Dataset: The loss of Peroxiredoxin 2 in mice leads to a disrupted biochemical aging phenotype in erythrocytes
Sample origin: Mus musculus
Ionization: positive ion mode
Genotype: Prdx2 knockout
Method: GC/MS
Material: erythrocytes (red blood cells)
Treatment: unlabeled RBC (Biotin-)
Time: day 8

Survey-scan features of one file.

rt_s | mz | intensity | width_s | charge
286 | 105.0 | 3.8e5 | 2 | -
286 | 180.1 | 3.8e5 | 2 | -
286 | 222.1 | 3.7e5 | 2 | -
286 | 91.0 | 3.6e5 | 2 | -
286 | 193.1 | 3.6e5 | 2 | -
286 | 153.2 | 3.4e5 | 2 | -
286 | 124.0 | 3.3e5 | 2 | -
286 | 89.1 | 3.1e5 | 2 | -
286 | 133.1 | 3.0e5 | 3 | -
286 | 65.0 | 2.9e5 | 2 | -
286 | 146.2 | 2.7e5 | 2 | -
286 | 165.1 | 2.5e5 | 2 | -
286 | 168.0 | 2.4e5 | 2 | -
286 | 92.0 | 2.2e5 | 2 | -
286 | 179.2 | 2.1e5 | 2 | -
286 | 183.1 | 2.1e5 | 1 | -
286 | 123.0 | 2.0e5 | 2 | -
286 | 206.3 | 1.8e5 | 2 | -
286 | 186.1 | 1.8e5 | 2 | -
286 | 140.1 | 1.6e5 | 2 | -
286 | 182.1 | 1.6e5 | 2 | -
286 | 140.8 | 1.5e5 | 2 | -
286 | 252.1 | 1.5e5 | 2 | -
286 | 174.2 | 1.5e5 | 2 | -
286 | 160.4 | 1.4e5 | 2 | -
286 | 221.1 | 1.3e5 | 2 | -
286 | 205.4 | 1.3e5 | 2 | -
286 | 167.1 | 1.2e5 | 3 | -
286 | 189.1 | 1.1e5 | 2 | -
286 | 166.1 | 1.1e5 | 2 | -
286 | 223.1 | 1.1e5 | 2 | -
286 | 175.2 | 9.9e4 | 1 | -
286 | 239.4 | 8.4e4 | 2 | -
286 | 173.2 | 8.3e4 | 2 | -
286 | 158.8 | 8.0e4 | 2 | -
286 | 93.0 | 2.1e5 | 2 | -
286 | 267.2 | 2.1e5 | 2 | -
286 | 187.4 | 1.0e5 | 3 | -
286 | 138.2 | 1.0e5 | 3 | -
286 | 164.1 | 8.7e4 | 3 | -
286 | 161.3 | 7.6e4 | 1 | -
286 | 191.1 | 1.7e5 | 3 | -
287 | 218.1 | 1.8e5 | 1 | -
287 | 163.2 | 1.4e5 | 1 | -
287 | 96.2 | 2.0e5 | 1 | -
288 | 68.1 | 3.0e5 | 1 | -
288 | 120.4 | 7.2e4 | 2 | -
290 | 209.1 | 1.6e5 | 2 | -
290 | 205.9 | 9.1e4 | 6 | -
290 | 191.3 | 7.4e4 | 3 | -
291 | 282.0 | 7.7e4 | 1 | -
292 | 89.1 | 2.2e5 | 1 | -
292 | 68.1 | 1.6e5 | 1 | -
292 | 97.1 | 7.8e4 | 1 | -
292 | 311.2 | 7.3e4 | 1 | -
292 | 54.1 | 3.4e5 | 1 | -
292 | 91.0 | 2.6e5 | 1 | -
292 | 66.1 | 2.4e5 | 1 | -
292 | 61.0 | 2.0e5 | 1 | -
292 | 57.1 | 1.8e5 | 1 | -
292 | 79.2 | 1.6e5 | 1 | -
292 | 98.1 | 9.1e4 | 1 | -
292 | 60.1 | 8.6e4 | 1 | -
292 | 119.7 | 7.6e4 | 3 | -
292 | 53.1 | 7.6e4 | 1 | -
292 | 107.2 | 1.4e5 | 1 | -
292 | 80.1 | 1.0e5 | 1 | -
293 | 208.2 | 1.8e5 | 3 | -
294 | 203.2 | 2.7e5 | 1 | -
294 | 145.2 | 1.7e5 | 1 | -
294 | 76.0 | 1.4e5 | 5 | -
294 | 188.1 | 3.4e5 | 1 | -
294 | 59.1 | 3.1e5 | 1 | -
294 | 101.1 | 2.0e5 | 1 | -
294 | 116.1 | 1.5e5 | 1 | -
294 | 146.3 | 1.3e5 | 2 | -
294 | 78.0 | 7.7e4 | 2 | -
294 | 193.2 | 3.7e5 | 1 | -
294 | 141.2 | 2.9e5 | 1 | -
294 | 57.1 | 2.8e5 | 1 | -
294 | 140.1 | 2.4e5 | 1 | -
294 | 192.2 | 2.1e5 | 1 | -
294 | 68.1 | 2.0e5 | 2 | -
294 | 71.2 | 1.8e5 | 3 | -
294 | 85.1 | 1.4e5 | 2 | -
294 | 117.0 | 1.2e5 | 3 | -
294 | 191.1 | 1.1e5 | 6 | -
294 | 113.1 | 1.0e5 | 2 | -
294 | 126.1 | 9.3e4 | 3 | -
294 | 139.3 | 8.9e4 | 2 | -
294 | 63.0 | 8.6e4 | 1 | -
294 | 267.1 | 8.6e4 | 2 | -
294 | 84.1 | 3.2e5 | 1 | -
294 | 54.1 | 3.2e5 | 1 | -
294 | 55.1 | 3.1e5 | 1 | -
294 | 83.1 | 2.6e5 | 1 | -
294 | 209.1 | 2.5e5 | 2 | -
294 | 210.2 | 2.4e5 | 1 | 1
294 | 97.1 | 1.8e5 | 2 | -
294 | 125.1 | 1.3e5 | 1 | -
